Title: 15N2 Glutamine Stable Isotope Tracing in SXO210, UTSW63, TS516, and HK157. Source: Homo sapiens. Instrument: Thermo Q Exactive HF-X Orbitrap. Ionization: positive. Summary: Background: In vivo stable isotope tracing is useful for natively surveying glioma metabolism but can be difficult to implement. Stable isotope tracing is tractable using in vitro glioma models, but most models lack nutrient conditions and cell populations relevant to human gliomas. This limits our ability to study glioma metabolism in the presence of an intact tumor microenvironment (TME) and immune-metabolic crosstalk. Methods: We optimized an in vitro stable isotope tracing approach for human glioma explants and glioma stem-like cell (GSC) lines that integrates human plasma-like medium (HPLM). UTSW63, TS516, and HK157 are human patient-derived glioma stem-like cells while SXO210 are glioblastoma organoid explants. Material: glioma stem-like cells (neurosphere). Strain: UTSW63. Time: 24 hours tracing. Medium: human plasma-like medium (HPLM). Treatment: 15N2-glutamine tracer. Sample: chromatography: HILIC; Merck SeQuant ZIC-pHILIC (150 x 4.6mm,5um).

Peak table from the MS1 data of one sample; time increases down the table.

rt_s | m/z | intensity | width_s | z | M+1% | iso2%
561 | 212.974 | 2.5e4 | 7 | - | - | -
563 | 263.086 | 1.9e5 | 31 | - | - | -
563 | 142.947 | 1.1e5 | 55 | - | - | -
563 | 449.075 | 7.4e4 | 11 | - | - | -
563 | 301.041 | 6.9e4 | 31 | - | - | -
563 | 190.992 | 6.8e4 | 7 | - | - | -
563 | 471.057 | 3.0e4 | 7 | - | - | -
563 | 120.966 | 2.5e4 | 20 | - | - | -
563 | 258.880 | 2.5e4 | 14 | - | - | -
563 | 323.024 | 2.4e4 | 21 | - | - | -
563 | 307.050 | 2.4e4 | 34 | - | - | -
563 | 124.058 | 2.3e4 | 28 | - | - | -
563 | 201.071 | 2.1e4 | 12 | - | - | -
563 | 242.907 | 2.0e4 | 13 | - | - | -
564 | 180.903 | 6.9e4 | 38 | - | - | -
564 | 164.929 | 6.6e4 | 45 | - | - | -
564 | 224.841 | 5.2e4 | 11 | - | - | -
564 | 306.972 | 4.6e4 | 14 | - | - | -
564 | 312.981 | 3.6e4 | 13 | - | - | -
564 | 303.901 | 3.1e4 | 13 | - | - | -
564 | 304.160 | 2.8e4 | 13 | - | - | -
564 | 149.044 | 2.4e4 | 16 | - | - | -
564 | 174.895 | 2.2e4 | 43 | - | - | -
564 | 151.096 | 2.2e4 | 26 | - | - | -
564 | 177.040 | 2.2e4 | 12 | - | - | -
564 | 148.096 | 2.0e4 | 22 | - | - | -
565 | 136.061 | 1.4e5 | 6 | - | - | -
565 | 251.991 | 8.5e4 | 13 | - | - | -
565 | 204.051 | 6.8e4 | 13 | - | - | -
565 | 273.972 | 3.3e4 | 22 | - | - | -
565 | 224.907 | 2.7e4 | 23 | - | - | -
565 | 129.102 | 2.5e4 | 23 | - | - | -
565 | 124.024 | 2.0e4 | 15 | - | - | -
566 | 275.025 | 2.2e5 | 12 | - | - | -
566 | 290.999 | 1.6e5 | 12 | - | - | -
566 | 112.895 | 9.4e4 | 76 | - | - | -
566 | 236.017 | 8.1e4 | 13 | - | - | -
566 | 187.024 | 2.8e4 | 13 | - | - | -
567 | 297.007 | 3.0e4 | 14 | - | - | -
567 | 257.999 | 3.0e4 | 12 | - | - | -
567 | 289.946 | 2.8e4 | 12 | - | - | -
567 | 82.052 | 2.5e4 | 54 | - | - | -
567 | 214.035 | 2.5e4 | 12 | - | - | -
567 | 286.071 | 2.3e4 | 35 | - | - | -
567 | 246.921 | 1.9e4 | 35 | - | - | -
568 | 156.980 | 2.3e4 | 13 | - | - | -
570 | 89.055 | 2.0e4 | 49 | - | - | -
571 | 178.992 | 9.5e4 | 8 | - | - | -
571 | 194.966 | 5.6e4 | 9 | - | - | -
571 | 200.974 | 4.2e4 | 9 | - | - | -
571 | 216.948 | 3.6e4 | 7 | - | - | -
571 | 292.935 | 2.7e4 | 9 | - | - | -
571 | 177.951 | 2.5e4 | 19 | - | - | -
571 | 197.053 | 2.0e4 | 29 | - | - | -
572 | 122.083 | 1.0e5 | 41 | - | - | -
572 | 220.924 | 4.0e4 | 42 | - | - | -
572 | 178.986 | 2.5e4 | 7 | - | - | -
572 | 264.089 | 2.4e4 | 27 | - | - | -
573 | 611.023 | 1.8e5 | 11 | 1 | 16 | -
573 | 589.041 | 1.6e5 | 11 | 1 | 15 | -
573 | 584.086 | 7.5e4 | 9 | - | - | -
573 | 648.979 | 7.3e4 | 12 | - | - | -
573 | 422.033 | 7.3e4 | 13 | - | - | -
573 | 605.015 | 7.2e4 | 9 | - | - | -
573 | 204.097 | 3.2e4 | 15 | - | - | -
573 | 146.980 | 2.5e4 | 49 | - | - | -
573 | 654.987 | 1.9e4 | 7 | - | - | -
574 | 426.989 | 2.4e5 | 11 | 1 | 10 | -
574 | 97.028 | 2.0e5 | 11 | - | - | -
574 | 626.997 | 1.1e5 | 12 | 1 | 22 | -
574 | 442.963 | 9.2e4 | 11 | - | - | -
574 | 633.005 | 7.4e4 | 11 | - | - | -
574 | 261.036 | 3.6e4 | 11 | - | - | -
574 | 122.077 | 2.0e4 | 16 | - | - | -
576 | 149.059 | 2.6e4 | 31 | - | - | -
576 | 386.152 | 2.1e4 | 18 | - | - | -
576 | 218.936 | 2.1e4 | 31 | - | - | -
577 | 283.017 | 5.0e4 | 8 | - | - | -
577 | 252.048 | 3.0e4 | 15 | - | - | -
578 | 260.905 | 4.4e4 | 58 | - | - | -
578 | 127.039 | 2.6e4 | 9 | - | - | -
578 | 416.859 | 2.4e4 | 16 | - | - | -
578 | 296.101 | 2.3e4 | 22 | - | - | -
578 | 442.855 | 2.3e4 | 35 | - | - | -
578 | 298.993 | 2.1e4 | 13 | - | - | -
579 | 322.908 | 7.5e4 | 82 | 1 | 25 | -
579 | 80.954 | 2.4e4 | 52 | - | - | -
580 | 375.222 | 1.2e5 | 13 | 1 | 27 | -
580 | 375.007 | 6.3e4 | 69 | - | - | -
580 | 340.949 | 2.6e4 | 32 | - | - | -
580 | 114.892 | 2.6e4 | 76 | - | - | -
580 | 194.997 | 2.5e4 | 63 | - | - | -
580 | 438.840 | 2.4e4 | 14 | - | - | -
580 | 426.882 | 2.1e4 | 13 | - | - | -
581 | 122.057 | 5.3e4 | 21 | - | - | -
581 | 134.117 | 3.1e4 | 62 | - | - | -
581 | 188.115 | 3.0e4 | 11 | - | - | -
583 | 277.102 | 2.6e5 | 8 | - | - | -
583 | 299.083 | 6.7e4 | 7 | - | - | -
583 | 518.898 | 3.6e4 | 79 | - | - | -
583 | 130.061 | 2.8e4 | 27 | - | - | -
583 | 107.966 | 2.6e4 | 79 | - | - | -
583 | 344.891 | 2.3e4 | 9 | - | - | -
583 | 226.903 | 2.0e4 | 8 | - | - | -
583 | 282.839 | 2.0e4 | 13 | - | - | -
584 | 278.902 | 5.7e4 | 48 | - | - | -
584 | 118.088 | 2.3e4 | 6 | - | - | -
584 | 96.927 | 2.2e4 | 19 | - | - | -
584 | 454.813 | 2.0e4 | 12 | - | - | -
585 | 304.898 | 9.7e4 | 82 | - | - | -
585 | 122.083 | 9.4e4 | 19 | - | - | -
585 | 236.898 | 3.4e4 | 52 | - | - | -
585 | 400.886 | 3.0e4 | 12 | - | - | -
585 | 319.876 | 2.3e4 | 48 | - | - | -
585 | 374.035 | 2.2e4 | 50 | - | - | -
586 | 396.914 | 2.6e4 | 18 | - | - | -
586 | 336.846 | 2.6e4 | 46 | - | - | -
586 | 108.044 | 2.0e4 | 11 | - | - | -
587 | 162.899 | 5.6e4 | 20 | - | - | -
587 | 484.826 | 2.9e4 | 7 | - | - | -
587 | 314.145 | 2.6e4 | 54 | - | - | -
587 | 219.026 | 2.6e4 | 22 | - | - | -
587 | 367.990 | 2.0e4 | 14 | - | - | -
588 | 136.061 | 1.6e5 | 25 | - | - | -
588 | 382.875 | 5.4e4 | 48 | - | - | -
588 | 292.935 | 3.1e4 | 16 | - | - | -
588 | 168.945 | 3.1e4 | 43 | - | - | -
588 | 110.060 | 2.3e4 | 42 | - | - | -
588 | 466.140 | 2.2e4 | 16 | - | - | -
588 | 179.062 | 2.1e4 | 12 | - | - | -
588 | 202.068 | 2.0e4 | 7 | - | - | -
590 | 207.017 | 6.6e4 | 204 | - | - | -
590 | 122.107 | 5.5e4 | 18 | - | - | -
590 | 337.886 | 3.1e4 | 11 | - | - | -
590 | 396.841 | 2.6e4 | 36 | - | - | -
590 | 449.112 | 2.2e4 | 26 | - | - | -
590 | 158.081 | 2.2e4 | 18 | - | - | -
590 | 89.055 | 2.0e4 | 8 | - | - | -
591 | 398.849 | 6.0e4 | 80 | - | - | -
591 | 166.086 | 3.2e4 | 16 | - | - | -
591 | 281.050 | 2.9e4 | 15 | - | - | -
591 | 354.856 | 2.4e4 | 43 | - | - | -
591 | 230.247 | 2.4e4 | 15 | - | - | -
591 | 221.016 | 2.1e4 | 16 | - | - | -
592 | 189.073 | 1.2e5 | 74 | - | - | -
592 | 294.876 | 3.8e4 | 28 | - | - | -
592 | 362.062 | 3.8e4 | 8 | - | - | -
593 | 122.078 | 5.9e4 | 14 | - | - | -
593 | 649.929 | 4.7e4 | 19 | - | - | -
593 | 590.909 | 3.3e4 | 11 | - | - | -
593 | 400.146 | 2.7e4 | 11 | - | - | -
593 | 637.114 | 2.5e4 | 6 | - | - | -
593 | 94.065 | 2.3e4 | 19 | - | - | -
593 | 122.073 | 2.3e4 | 27 | - | - | -
593 | 160.060 | 2.3e4 | 16 | - | - | -
593 | 328.160 | 2.1e4 | 35 | - | - | -
594 | 651.112 | 8.9e4 | 11 | - | - | -
594 | 340.079 | 7.5e4 | 9 | - | - | -
594 | 695.075 | 4.2e4 | 8 | - | - | -
594 | 132.084 | 2.7e4 | 26 | - | - | -
594 | 235.079 | 2.5e4 | 26 | - | - | -
594 | 200.102 | 2.5e4 | 16 | - | - | -
596 | 635.138 | 2.6e5 | 12 | 1 | 25 | 8
596 | 184.073 | 1.9e5 | 19 | - | - | -
596 | 570.996 | 1.5e5 | 14 | 1 | 20 | 18
596 | 657.120 | 8.7e4 | 11 | 1 | 22 | -
596 | 589.921 | 7.5e4 | 13 | - | - | -
596 | 573.947 | 6.8e4 | 15 | - | - | -
596 | 605.881 | 3.5e4 | 12 | - | - | -
596 | 193.133 | 3.2e4 | 25 | - | - | -
596 | 252.048 | 2.9e4 | 13 | - | - | -
596 | 166.051 | 2.9e4 | 36 | - | - | -
596 | 268.131 | 2.4e4 | 26 | - | - | -
596 | 701.083 | 2.4e4 | 8 | - | - | -
597 | 545.957 | 2.6e5 | 12 | - | - | -
597 | 136.061 | 2.4e5 | 34 | - | - | -
597 | 551.965 | 2.2e5 | 12 | - | - | -
597 | 181.028 | 1.8e5 | 22 | - | - | -
597 | 567.939 | 1.3e5 | 13 | 1 | 19 | -
597 | 589.906 | 1.1e5 | 14 | - | - | -
597 | 744.079 | 1.0e5 | 13 | 1 | 29 | -
597 | 346.046 | 8.5e4 | 14 | - | - | -
597 | 301.042 | 8.0e4 | 11 | - | - | -
597 | 586.973 | 7.9e4 | 13 | - | - | -
597 | 671.910 | 7.0e4 | 11 | - | - | -
597 | 403.130 | 6.5e4 | 8 | - | - | -
597 | 589.949 | 5.9e4 | 13 | - | - | -
597 | 655.937 | 5.1e4 | 13 | - | - | -
597 | 307.082 | 5.1e4 | 6 | - | - | -
597 | 633.956 | 4.7e4 | 13 | - | - | -
597 | 293.096 | 4.6e4 | 9 | - | - | -
597 | 227.063 | 4.3e4 | 13 | - | - | -
597 | 679.101 | 4.3e4 | 11 | - | - | -
597 | 120.065 | 3.6e4 | 19 | - | - | -
597 | 331.053 | 3.3e4 | 5 | - | - | -
597 | 583.913 | 3.0e4 | 9 | - | - | -
597 | 250.092 | 2.9e4 | 21 | - | - | -
597 | 611.974 | 2.9e4 | 18 | - | - | -
597 | 627.876 | 2.8e4 | 15 | - | - | -
597 | 709.867 | 2.5e4 | 13 | - | - | -
